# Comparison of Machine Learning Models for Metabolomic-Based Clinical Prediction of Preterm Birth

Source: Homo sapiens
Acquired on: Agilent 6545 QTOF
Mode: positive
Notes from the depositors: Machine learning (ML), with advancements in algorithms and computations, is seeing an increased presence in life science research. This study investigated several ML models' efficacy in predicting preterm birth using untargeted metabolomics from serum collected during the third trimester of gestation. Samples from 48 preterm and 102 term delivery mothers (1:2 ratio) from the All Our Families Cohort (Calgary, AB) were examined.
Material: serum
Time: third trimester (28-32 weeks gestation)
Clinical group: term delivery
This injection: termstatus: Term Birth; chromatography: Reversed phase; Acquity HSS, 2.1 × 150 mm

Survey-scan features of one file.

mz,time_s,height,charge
453.229,248,9.1e2,-
126.091,248,7.0e2,-
116.106,248,6.6e2,-
186.068,248,3.8e3,1
202.084,248,3.8e3,1
163.073,249,2.2e3,-
141.091,249,7.2e2,-
201.110,249,1.4e3,-
371.227,249,1.2e3,-
241.104,249,3.6e3,1
391.200,249,1.1e3,2
205.090,249,1.0e3,-
189.050,249,7.1e2,-
263.138,250,1.6e3,-
91.054,250,7.7e2,-
198.060,250,6.5e2,-
322.211,250,6.3e2,-
152.036,250,2.2e3,-
172.550,250,1.2e3,-
271.115,250,1.2e3,-
127.074,250,1.1e3,-
221.128,250,1.0e3,-
254.174,250,5.6e2,-
753.450,250,4.0e3,1
245.185,250,3.6e3,1
200.164,250,1.3e3,-
309.081,250,1.3e3,-
130.050,250,9.1e2,-
305.147,250,7.6e2,-
253.154,250,6.5e2,-
223.109,250,6.2e2,-
213.073,251,3.1e3,1
263.052,251,1.1e3,-
446.225,251,1.0e3,-
202.596,251,9.4e2,-
218.012,251,5.6e2,-
202.047,251,2.8e3,-
812.458,251,1.9e3,-
224.029,251,1.3e3,-
195.063,251,1.0e3,-
612.334,251,1.0e3,-
155.013,251,8.1e2,-
160.133,251,4.0e3,1
839.450,251,1.2e3,1
275.138,251,1.1e3,-
778.445,251,9.2e2,-
550.260,251,8.1e2,-
248.125,251,5.6e2,-
333.149,252,2.5e3,-
114.128,252,1.4e3,-
165.052,252,7.9e2,-
742.398,252,5.9e2,1
291.167,252,2.6e3,-
509.272,252,1.1e3,-
372.497,252,8.5e2,3
345.179,252,2.2e3,1
197.115,252,1.3e3,-
345.081,252,6.0e2,-
350.206,253,7.1e2,-
136.562,253,7.1e2,-
213.012,253,7.0e2,-
193.143,253,3.4e3,-
364.222,253,1.7e3,2
294.085,253,1.5e3,-
727.436,253,1.2e3,-
117.091,253,6.0e2,-
204.099,253,5.6e2,-
429.169,253,6.4e2,-
269.135,254,2.7e3,1
148.562,254,8.2e2,-
288.180,254,7.7e2,-
222.148,254,6.2e2,-
610.319,254,1.3e3,1
287.145,254,1.1e3,-
714.402,254,8.6e2,1
415.512,254,3.2e3,3
622.763,254,1.5e3,2
513.302,254,1.3e3,1
123.081,254,1.2e3,-
625.771,254,1.1e3,2
163.083,254,5.9e2,-
908.507,254,5.7e2,-
614.780,255,3.8e3,2
402.863,255,1.9e3,3
311.886,255,1.7e3,2
659.360,255,9.4e2,1
217.098,255,6.6e2,-
538.299,255,6.6e2,-
633.754,255,5.9e2,-
670.377,255,3.7e3,1
353.490,255,1.3e3,3
312.136,255,1.1e3,-
950.518,255,1.1e3,-
797.439,255,6.5e2,1
252.120,255,6.1e2,-
361.152,255,2.9e3,1
635.351,255,2.6e3,1
497.271,255,2.5e3,1
207.063,255,1.7e3,-
723.403,255,1.4e3,1
521.748,255,1.0e3,2
392.201,255,5.9e2,-
229.104,256,3.5e3,1
116.550,256,8.7e2,-
463.529,256,2.6e3,3
686.807,256,2.6e3,2
477.229,256,1.8e3,1
347.899,256,1.8e3,2
450.880,256,1.6e3,3
668.362,256,1.4e3,-
348.149,256,1.1e3,-
258.169,256,9.5e2,-
694.789,256,8.7e2,2
175.072,256,8.5e2,-
697.797,256,7.0e2,2
203.138,256,1.9e3,-
303.156,256,1.3e3,-
233.125,256,7.9e2,-
109.064,256,6.0e2,-
951.521,256,5.6e2,-
177.052,257,1.4e3,-
434.518,257,1.4e3,3
643.291,257,1.4e3,2
326.141,257,1.1e3,-
555.313,257,8.8e2,-
179.154,257,8.0e2,-
705.393,257,2.4e3,1
768.847,257,1.0e3,2
421.869,257,8.9e2,3
615.335,257,5.9e2,-
269.098,257,5.9e2,-
186.149,257,4.4e3,1
765.416,257,2.9e3,1
208.094,257,2.1e3,-
889.513,257,8.7e2,-
372.721,257,8.0e2,-
326.391,257,5.5e2,-
314.216,258,1.8e3,-
245.135,258,1.7e3,-
297.189,258,1.2e3,-
169.085,258,9.6e2,-
654.372,258,8.9e2,1
273.130,258,7.5e2,-
162.127,258,7.2e2,-
300.140,258,5.7e2,-
669.365,258,5.5e2,-
513.267,258,9.5e2,-
391.192,258,7.3e2,2
737.419,258,4.3e3,1
238.180,258,4.1e3,1
194.115,258,2.7e3,-
191.068,258,2.4e3,-
215.022,258,5.5e2,-
418.229,259,9.0e2,-
135.080,259,7.7e2,-
743.430,259,5.9e2,-
210.044,259,5.5e2,-
432.279,259,3.0e3,-
552.314,259,2.2e3,-
224.126,259,1.2e3,-
372.220,259,1.1e3,-
313.152,259,5.9e2,-
195.062,259,5.6e2,-
853.466,259,5.6e2,1
267.120,259,1.5e3,-
712.387,259,1.0e3,1
574.357,259,1.0e3,-
209.078,260,2.5e3,1
456.247,260,2.4e3,1
415.252,260,8.5e2,-
125.071,260,1.4e3,-
165.102,260,1.1e3,-
922.523,260,4.2e3,1
196.050,260,2.7e3,1
176.065,260,2.3e3,-
275.136,260,2.2e3,1
214.105,260,1.2e3,-
251.125,261,2.8e3,1
386.203,261,1.9e3,1
763.293,261,6.8e2,2
752.303,261,1.9e3,2
496.549,261,8.3e2,3
766.301,261,6.9e2,2
376.906,261,2.6e3,-
419.756,261,2.0e3,-
876.486,261,1.9e3,1
755.311,261,1.5e3,2
430.747,261,1.1e3,2
880.503,261,9.7e2,-
330.227,261,6.9e2,-
402.198,261,6.0e2,-
682.377,261,5.8e2,-
507.195,261,5.6e2,3
376.656,262,3.6e3,2
781.445,262,3.3e3,1
247.141,262,2.1e3,-
114.091,262,1.8e3,-
400.219,262,1.8e3,1
779.432,262,1.3e3,1
583.310,262,9.9e2,-
